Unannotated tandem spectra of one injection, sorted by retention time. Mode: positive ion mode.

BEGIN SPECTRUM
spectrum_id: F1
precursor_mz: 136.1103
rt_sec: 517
106.067;9  113.853;7  115.960;6  120.076;13  121.084;15  122.094;6  134.096;19  136.110;100
END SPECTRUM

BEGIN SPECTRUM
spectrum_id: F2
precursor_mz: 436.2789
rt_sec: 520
105.940;8  123.116;16  155.010;7  173.022;7  190.962;6  221.147;7  236.012;7  236.232;7
259.244;7  264.267;40  265.271;30  269.136;6  282.277;16  291.996;6  293.883;9  311.857;9
319.306;7  331.096;7  362.247;7  365.091;7  366.095;6  370.951;7  373.385;7  375.272;7
377.918;9  393.232;7  398.014;11  415.708;7  415.940;6  418.267;26  419.279;7  420.033;8
427.033;8  428.066;7  432.268;7  436.281;100
END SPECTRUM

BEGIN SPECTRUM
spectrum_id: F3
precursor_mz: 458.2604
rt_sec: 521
120.968;5  145.997;12  162.939;6  176.989;14  185.002;6  185.951;7  190.956;7  216.903;7
220.030;7  252.913;5  314.357;7  328.230;8  336.262;9  339.034;5  367.090;4  369.706;6
382.976;4  389.885;4  390.199;6  391.234;5  392.889;5  397.206;19  398.344;7  411.087;5
412.262;6  414.160;6  415.222;68  416.220;17  417.224;6  428.004;7  433.270;5  436.275;5
437.197;8  440.241;7  456.320;7  458.262;100
END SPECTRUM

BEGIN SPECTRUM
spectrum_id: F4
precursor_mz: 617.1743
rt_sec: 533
122.056;25  152.064;22  154.946;22  168.070;22  188.082;33  206.102;28  216.200;26  225.934;19
280.234;22  309.902;24  313.270;24  314.266;21  314.958;22  326.833;25  327.243;26  331.182;22
352.941;29  353.951;21  379.998;27  393.173;30  440.867;22  455.982;32  484.928;23  489.387;21
502.800;23  540.018;24  543.163;28  556.998;20  557.162;85  558.173;27  559.154;24  564.822;20
573.182;25  579.207;22  581.336;23  617.177;100
END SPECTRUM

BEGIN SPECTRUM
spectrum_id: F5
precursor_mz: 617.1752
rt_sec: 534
135.082;16  186.084;14  188.091;13  189.097;15  210.049;18  211.144;16  270.941;15  285.234;15
290.149;16  313.274;29  314.287;14  315.198;14  331.237;14  350.951;14  389.743;23  419.911;17
427.880;17  429.501;26  447.359;19  475.994;15  477.985;21  484.140;15  492.297;14  496.594;15
508.084;14  512.152;15  521.563;18  532.309;16  545.289;15  557.064;14  557.160;100  558.168;32
596.952;14  605.257;17  614.177;21  617.180;80
END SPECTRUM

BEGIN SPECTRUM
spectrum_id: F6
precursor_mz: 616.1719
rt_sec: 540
204.957;12  280.934;10  286.846;11  311.200;14  313.190;13  347.982;11  385.883;13  443.131;11
445.051;13  468.960;13  476.033;15  477.972;12  488.414;11  498.156;17  499.170;13  516.304;14
523.292;12  524.321;13  527.142;11  532.400;12  541.272;12  542.004;12  545.169;12  555.166;11
557.163;81  558.165;19  558.229;12  559.170;18  575.047;14  581.335;11  596.111;14  598.144;12
608.999;19  614.170;19  614.374;13  616.172;100
END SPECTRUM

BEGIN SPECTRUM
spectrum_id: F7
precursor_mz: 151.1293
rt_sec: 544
106.063;4  107.081;2  110.981;3  115.056;2  120.081;9  121.082;3  123.099;3  132.081;2
134.096;32  135.104;100  136.107;9  137.116;2  148.110;2  151.132;19
END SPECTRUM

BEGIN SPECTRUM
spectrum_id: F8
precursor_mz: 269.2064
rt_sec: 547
48.022;8  105.944;5  118.926;6  122.911;5  135.004;13  136.931;6  149.040;6  149.094;8
154.941;6  156.887;6  157.101;7  168.092;7  169.099;4  170.060;8  172.951;5  173.134;5
183.118;5  185.100;7  207.094;8  213.025;7  216.982;5  225.223;7  232.965;6  242.911;6
243.923;6  246.932;8  248.009;5  264.908;6  267.177;6  267.209;5  269.209;100
END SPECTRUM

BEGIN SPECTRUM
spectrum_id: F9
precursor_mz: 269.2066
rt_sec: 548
97.099;6  99.007;7  109.102;5  112.987;7  117.958;5  118.926;5  125.001;5  135.001;13
136.930;4  144.900;6  154.078;5  158.038;8  163.950;8  167.045;7  169.096;6  183.116;11
184.072;5  184.124;8  185.913;7  189.022;5  191.182;4  193.002;6  196.982;5  197.130;6
203.033;7  210.962;5  214.990;5  216.891;5  225.047;5  233.986;5  239.006;7  250.948;7
251.200;5  258.040;5  267.193;6  269.209;100
END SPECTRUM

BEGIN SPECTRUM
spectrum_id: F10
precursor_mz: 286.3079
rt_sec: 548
95.082;8  100.957;7  104.107;5  112.988;7  124.998;17  125.096;9  136.930;6  144.058;7
154.939;7  162.942;8  163.079;8  172.951;7  174.980;7  177.161;5  183.115;7  183.978;8
184.075;9  189.929;5  192.955;8  195.120;5  210.967;16  211.109;9  213.126;6  228.978;5
231.103;8  240.102;8  241.956;5  242.188;5  242.263;5  247.129;8  268.289;6  271.242;7
272.220;6  277.158;5  277.927;9  286.309;100
END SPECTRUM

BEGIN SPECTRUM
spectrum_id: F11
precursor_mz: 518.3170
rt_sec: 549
104.996;6  146.979;8  173.048;8  235.850;7  238.025;7  286.951;7  292.895;6  295.188;7
308.003;7  313.272;8  317.130;7  341.210;7  350.880;10  353.154;10  355.845;7  361.022;8
364.893;6  393.157;7  393.212;8  394.959;9  403.221;7  416.736;7  429.904;6  448.918;8
455.831;6  459.247;28  460.252;7  461.263;7  466.223;8  467.505;6  468.461;8  474.242;7
493.999;7  506.247;7  515.821;9  518.320;100
END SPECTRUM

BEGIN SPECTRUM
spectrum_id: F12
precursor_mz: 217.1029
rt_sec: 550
100.937;13  130.992;8  135.984;5  146.939;14  154.949;13  156.001;11  160.979;12  171.038;13
171.945;11  174.996;20  178.935;14  190.967;12  197.980;10  198.987;17  204.033;15  217.103;100
END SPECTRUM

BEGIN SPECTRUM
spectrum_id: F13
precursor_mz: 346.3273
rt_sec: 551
105.035;5  118.077;5  131.008;7  136.928;7  163.074;8  178.145;9  184.943;9  187.147;9
196.159;6  222.932;8  225.979;4  244.993;6  276.952;9  283.120;6  286.947;7  291.123;8
293.099;8  298.314;35  298.370;6  299.310;11  300.315;5  309.101;5  323.008;9  324.226;9
327.225;8  334.119;4  344.225;15  344.345;8  346.332;100
END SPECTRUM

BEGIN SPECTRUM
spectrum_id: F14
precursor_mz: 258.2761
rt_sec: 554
101.951;6  148.948;8  150.949;11  163.033;7  173.152;8  194.976;9  219.163;10  221.215;7
239.883;5  241.050;9  258.278;100
END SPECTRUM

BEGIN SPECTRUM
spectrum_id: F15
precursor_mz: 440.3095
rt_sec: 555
98.982;12  111.117;9  142.025;16  173.016;12  190.959;9  220.946;9  232.009;9  232.965;10
258.879;12  263.986;13  266.285;9  281.212;11  284.294;9  294.901;14  299.292;18  300.305;9
304.027;9  318.699;15  321.926;10  327.924;12  336.170;14  359.217;10  364.251;10  388.479;11
397.272;82  397.903;12  398.274;21  405.225;9  409.709;9  416.181;10  418.823;10  420.287;14
421.948;9  422.305;23  423.299;25  440.312;100
END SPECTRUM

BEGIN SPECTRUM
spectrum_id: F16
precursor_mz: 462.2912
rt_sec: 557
105.037;6  146.005;5  173.024;5  193.080;7  194.995;6  212.085;7  243.827;6  276.112;7
294.832;6  300.960;7  308.947;6  326.016;5  339.287;16  359.213;6  370.990;5  385.934;6
388.958;5  390.231;5  397.812;6  401.045;7  401.250;18  403.248;5  403.296;5  409.680;7
417.202;8  419.253;47  420.251;14  421.107;7  435.223;8  453.039;6  453.231;6  459.350;24
459.821;6  460.291;7  460.362;26  462.297;100
END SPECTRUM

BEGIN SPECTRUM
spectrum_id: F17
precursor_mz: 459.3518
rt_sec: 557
105.033;9  107.966;11  136.930;9  172.980;10  193.091;8  214.252;8  215.028;12  239.092;12
242.071;9  274.141;8  274.939;11  280.935;10  323.051;8  332.201;12  338.034;8  339.287;12
350.053;8  361.835;12  363.089;9  377.198;8  378.653;8  389.127;14  401.245;19  402.877;12
419.253;40  427.436;10  435.207;15  438.263;8  439.760;11  443.889;8  445.274;8  449.150;8
456.775;10  457.226;12  457.264;13  459.355;100
END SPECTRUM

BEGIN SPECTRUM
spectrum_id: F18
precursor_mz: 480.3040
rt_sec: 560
124.996;10  130.930;12  135.004;10  174.004;11  187.940;9  198.047;9  216.062;22  216.988;10
229.991;10  231.887;11  242.858;11  253.099;8  265.248;11  293.938;9  305.719;9  308.293;16
308.971;8  321.065;10  327.779;12  339.289;100  340.288;24  343.150;11  360.946;9  363.267;10
390.718;9  400.993;9  411.144;10  416.931;8  422.199;8  433.904;8  443.164;9  444.363;11
462.295;28  463.304;16  478.777;10  480.306;45
END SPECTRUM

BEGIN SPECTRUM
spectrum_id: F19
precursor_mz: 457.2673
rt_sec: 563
118.922;14  120.961;12  146.000;14  161.958;16  176.994;24  177.999;15  192.958;14  210.961;11
216.888;14  234.902;18  250.082;11  266.285;14  267.284;14  285.126;13  285.305;13  308.943;17
327.239;11  337.145;15  337.271;13  346.102;15  349.666;13  375.959;11  396.725;11  399.224;11
399.950;14  400.966;15  401.221;10  401.281;21  414.103;16  415.202;10  417.237;100  418.236;28
436.253;11  451.203;11  452.315;15  457.262;16
END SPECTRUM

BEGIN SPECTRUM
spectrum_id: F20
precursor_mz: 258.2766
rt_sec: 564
118.920;35  119.959;7  120.938;8  122.911;9  128.009;7  136.929;37  138.945;6  140.918;5
146.125;5  154.940;15  158.928;8  160.989;6  162.939;8  169.905;5  172.953;6  173.011;5
175.953;11  176.963;14  180.986;7  187.940;7  190.963;7  192.889;5  192.959;6  198.967;8
204.064;8  210.962;5  212.981;8  214.923;6  217.989;6  228.978;8  234.937;5  256.263;5
258.278;100
END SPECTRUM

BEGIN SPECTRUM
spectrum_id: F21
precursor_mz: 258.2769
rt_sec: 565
101.949;7  110.968;5  118.920;11  125.984;5  128.986;5  136.929;7  139.991;4  145.964;4
150.969;5  154.942;6  155.080;6  163.072;3  173.014;5  177.965;5  184.070;4  197.102;6
198.970;4  199.937;6  205.930;5  207.137;5  210.967;5  214.914;5  215.186;5  221.147;6
228.981;5  230.937;5  233.980;5  234.962;4  236.927;4  238.133;7  239.098;4  240.028;4
241.276;5  256.225;5  256.266;6  258.279;100
END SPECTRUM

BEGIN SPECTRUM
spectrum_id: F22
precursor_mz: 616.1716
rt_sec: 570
134.059;10  140.144;10  307.807;9  313.208;15  319.050;9  323.166;10  325.104;16  334.825;12
349.900;12  365.829;10  367.177;10  380.930;9  406.035;13  408.851;9  450.248;9  494.808;13
498.140;28  506.614;11  532.263;10  532.327;10  533.586;14  539.006;9  544.179;10  553.902;10
555.161;16  555.238;8  557.161;54  558.171;13  559.114;10  569.239;9  572.144;10  586.375;10
598.339;9  614.155;9  614.186;38  616.174;100
END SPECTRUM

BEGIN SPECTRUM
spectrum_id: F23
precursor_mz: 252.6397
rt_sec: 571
118.920;65  125.096;9  127.000;7  130.996;7  136.909;13  136.932;100  138.928;8  140.922;11
143.948;9  154.941;45  156.937;8  158.925;9  169.848;11  172.953;18  177.164;8  177.906;10
179.903;8  185.013;11  190.965;12  192.958;8  195.914;9  198.973;7  204.955;9  205.126;9
210.947;10  214.917;9  228.987;14  236.153;10  251.124;7
END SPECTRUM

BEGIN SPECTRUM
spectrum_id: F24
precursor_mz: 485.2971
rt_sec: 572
120.997;9  146.000;11  154.939;9  155.008;12  160.997;8  184.070;8  195.001;8  198.151;9
248.887;9  273.193;8  313.276;29  314.280;15  332.953;7  347.303;9  365.306;52  366.324;8
377.172;12  393.240;7  412.117;8  423.290;8  425.217;8  427.262;36  428.264;10  434.028;8
443.227;26  445.266;100  446.275;9  449.265;10  461.232;47  462.813;8  463.406;8  463.800;8
465.210;9  471.062;8  479.245;10  485.303;31
END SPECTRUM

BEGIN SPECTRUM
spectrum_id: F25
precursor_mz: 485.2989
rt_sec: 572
98.987;16  105.033;12  109.100;13  120.938;11  136.925;13  173.024;14  221.988;11  262.991;13
295.209;14  310.825;13  313.272;81  314.281;34  315.281;13  322.959;11  330.908;13  347.314;12
365.144;11  365.302;38  366.305;17  373.136;13  380.880;13  394.809;15  410.112;14  427.260;39
428.251;11  444.093;17  445.268;100  446.203;12  446.278;18  450.265;11  461.233;40  462.240;13
468.283;11  479.252;23  480.246;17  485.298;45
END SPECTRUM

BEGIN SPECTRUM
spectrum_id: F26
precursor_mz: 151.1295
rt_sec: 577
120.079;9  134.096;32  135.104;100  136.106;18  151.131;25
END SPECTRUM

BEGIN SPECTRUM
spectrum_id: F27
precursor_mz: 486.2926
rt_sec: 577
140.071;11  141.995;11  158.980;11  163.028;9  176.991;24  177.975;11  178.999;10  209.049;9
220.966;11  222.974;12  282.026;9  291.962;9  313.261;9  322.069;11  332.840;9  338.058;15
363.101;13  365.140;11  367.307;10  400.129;12  410.269;9  419.116;10  425.229;10  427.111;11
437.260;11  442.059;9  443.249;45  444.097;16  444.252;9  445.092;10  446.085;10  461.136;10
461.239;9  462.090;13  462.130;13  486.294;100
END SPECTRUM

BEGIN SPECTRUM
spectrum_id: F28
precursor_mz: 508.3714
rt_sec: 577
98.987;11  104.107;29  124.998;14  149.009;11  184.071;39  185.994;12  194.990;10  200.949;10
212.070;9  214.984;12  215.916;11  289.170;11  289.841;14  336.893;11  345.048;12  354.371;12
362.149;12  365.148;10  415.897;13  418.741;12  423.712;12  430.400;12  439.978;11  446.859;11
459.222;10  464.039;9  465.394;10  475.274;8  477.181;14  486.148;13  489.361;8  492.350;11
495.096;10  499.268;12  500.834;11  508.375;100
END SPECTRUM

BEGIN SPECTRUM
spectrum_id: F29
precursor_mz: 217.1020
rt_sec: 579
125.982;11  134.999;8  143.083;12  162.130;10  176.045;10  215.162;11  217.105;100
END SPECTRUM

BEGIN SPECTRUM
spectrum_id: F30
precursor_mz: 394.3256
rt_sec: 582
137.023;10  157.096;13  176.933;10  192.941;10  196.028;11  205.029;11  220.972;13  254.009;12
256.915;13  262.939;14  271.934;10  272.851;12  275.104;9  275.904;12  281.886;13  293.900;11
308.021;10  312.993;14  313.941;13  314.944;9  318.940;13  320.994;12  321.105;10  325.891;10
339.995;13  340.986;14  343.084;14  345.962;14  348.123;9  349.013;14  360.969;12  372.256;14
374.294;11  392.309;16  394.326;100
END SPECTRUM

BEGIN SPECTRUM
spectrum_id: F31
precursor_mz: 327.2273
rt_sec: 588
134.089;10  137.007;13  171.989;11  178.922;11  181.095;11  194.099;9  202.962;8  218.962;9
219.897;5  227.145;10  233.019;10  254.063;7  259.048;10  266.286;7  267.174;9  267.209;12
269.074;10  275.018;9  281.028;9  283.117;9  285.285;12  286.312;11  310.106;9  311.959;15
314.919;13  325.176;8  325.213;31  325.280;11  327.230;100
END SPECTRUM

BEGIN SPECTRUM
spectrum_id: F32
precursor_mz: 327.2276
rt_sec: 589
130.063;21  144.084;6  155.067;11  156.075;15  157.084;10  161.098;11  171.108;6  178.890;10
181.991;10  228.054;11  229.129;12  243.063;7  261.148;15  263.200;9  268.891;10  269.240;17
284.119;10  284.972;6  285.288;10  286.146;10  286.307;19  291.194;12  298.934;5  307.996;12
310.209;7  310.308;9  325.047;10  325.211;49  325.280;7  327.231;100
END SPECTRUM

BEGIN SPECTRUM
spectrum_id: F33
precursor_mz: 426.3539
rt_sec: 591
140.146;15  164.082;13  184.075;14  185.108;9  197.082;15  211.948;11  216.835;10  218.906;10
226.081;9  228.021;8  248.878;16  255.060;12  264.254;7  270.008;8  299.071;14  316.963;15
319.201;13  320.969;14  336.148;6  337.195;12  338.158;8  346.058;10  347.273;9  356.224;14
365.364;16  370.384;13  373.212;9  383.202;12  383.845;11  397.959;12  401.161;10  401.931;11
403.137;13  417.329;13  421.421;8  426.355;100
END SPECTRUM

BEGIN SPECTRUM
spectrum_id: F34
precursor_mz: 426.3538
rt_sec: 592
105.029;5  109.106;5  112.996;6  130.082;4  131.088;6  139.170;4  139.882;8  144.099;5
162.945;5  182.090;5  184.069;7  203.019;6  219.015;6  241.075;5  266.881;7  267.861;5
282.267;7  300.274;7  302.935;4  316.050;6  319.193;11  327.225;6  337.205;5  341.243;4
367.288;4  368.288;5  369.293;4  369.837;5  378.915;5  379.176;4  382.260;7  382.960;5
383.249;5  418.900;5  423.360;4  426.355;100
END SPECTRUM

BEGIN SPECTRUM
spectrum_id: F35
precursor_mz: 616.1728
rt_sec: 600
238.966;14  239.139;18  256.974;14  280.988;10  304.197;18  309.062;10  310.870;22  320.762;14
400.914;11  408.911;12  417.899;9  435.900;18  443.064;10  445.862;10  447.886;10  457.988;12
463.790;12  465.235;10  481.835;10  482.880;12  492.977;10  498.180;14  500.153;14  544.765;13
553.013;11  554.994;16  557.165;28  558.160;25  562.488;14  564.042;15  574.064;11  591.006;12
591.161;13  613.191;19  614.177;21  616.175;100
END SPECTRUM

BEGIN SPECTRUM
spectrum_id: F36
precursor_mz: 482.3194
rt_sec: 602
98.983;9  155.011;12  168.145;8  172.904;11  173.016;9  187.022;9  267.275;11  273.173;9
285.278;9  287.784;14  295.188;9  302.946;9  310.085;9  310.312;23  311.320;12  319.940;7
327.231;15  341.304;100  342.314;27  343.321;9  368.881;10  406.930;11  412.048;11  416.200;8
417.773;12  421.267;16  422.271;15  425.907;9  429.459;10  434.024;10  437.214;8  459.262;11
462.330;9  464.316;18  465.318;9  482.322;98
END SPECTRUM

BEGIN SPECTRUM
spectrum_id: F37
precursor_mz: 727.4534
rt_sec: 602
162.995;13  200.106;13  327.228;18  327.891;10  338.898;10  339.243;13  342.852;11  345.237;10
361.162;9  362.870;10  365.125;11  368.907;9  372.141;9  383.233;11  419.178;15  419.259;12
420.186;9  421.172;11  422.284;13  423.281;9  482.346;12  491.313;12  502.011;12  526.288;9
536.809;10  583.180;9  589.563;16  641.790;10  642.753;9  652.605;12  658.838;10  690.210;9
704.939;9  710.705;10  725.467;11  727.457;100
END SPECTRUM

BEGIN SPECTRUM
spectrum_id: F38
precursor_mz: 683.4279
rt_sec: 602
167.983;5  205.973;7  243.954;5  273.167;4  280.908;5  280.935;5  327.224;5  365.133;5
368.934;5  375.153;7  381.132;5  393.884;5  394.995;6  397.078;8  400.850;6  405.241;4
442.168;5  511.797;6  511.878;5  522.082;5  530.107;6  552.952;4  581.551;5  588.937;6
592.216;5  613.141;5  641.205;7  641.301;7  642.244;6  644.002;5  644.046;6  650.857;5
651.583;6  657.280;4  659.527;6  683.435;100
END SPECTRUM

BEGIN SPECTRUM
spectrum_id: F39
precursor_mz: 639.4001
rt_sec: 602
184.070;12  232.091;8  259.113;8  267.213;9  274.339;13  317.034;11  325.208;12  327.227;38
328.232;9  330.242;12  337.113;9  343.243;15  365.133;9  386.834;10  388.958;9  418.293;13
426.963;13  444.179;7  463.811;9  477.211;9  511.860;14  515.216;9  528.825;12  532.245;12
542.199;12  549.261;11  568.950;9  589.647;9  596.787;8  597.172;11  605.390;10  606.502;10
610.110;13  630.661;15  636.110;9  639.402;100
END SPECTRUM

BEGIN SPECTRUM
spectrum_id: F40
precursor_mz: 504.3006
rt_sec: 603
115.039;18  120.966;12  135.041;13  141.983;11  164.004;18  165.086;14  176.986;13  195.002;25
246.229;15  288.095;21  290.936;15  327.221;12  341.307;44  342.307;12  343.316;20  347.923;13
381.288;15  388.276;16  392.826;12  407.219;12  410.854;16  443.245;23  457.217;16  461.262;100
462.262;42  462.698;16  463.263;18  471.771;19  475.127;15  476.798;11  483.099;12  486.301;14
493.782;18  494.397;11  498.126;14  501.784;18
END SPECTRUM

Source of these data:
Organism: Fusobacterium periodonticum
Mass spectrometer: maXis
Run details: material: biofilm extract
Data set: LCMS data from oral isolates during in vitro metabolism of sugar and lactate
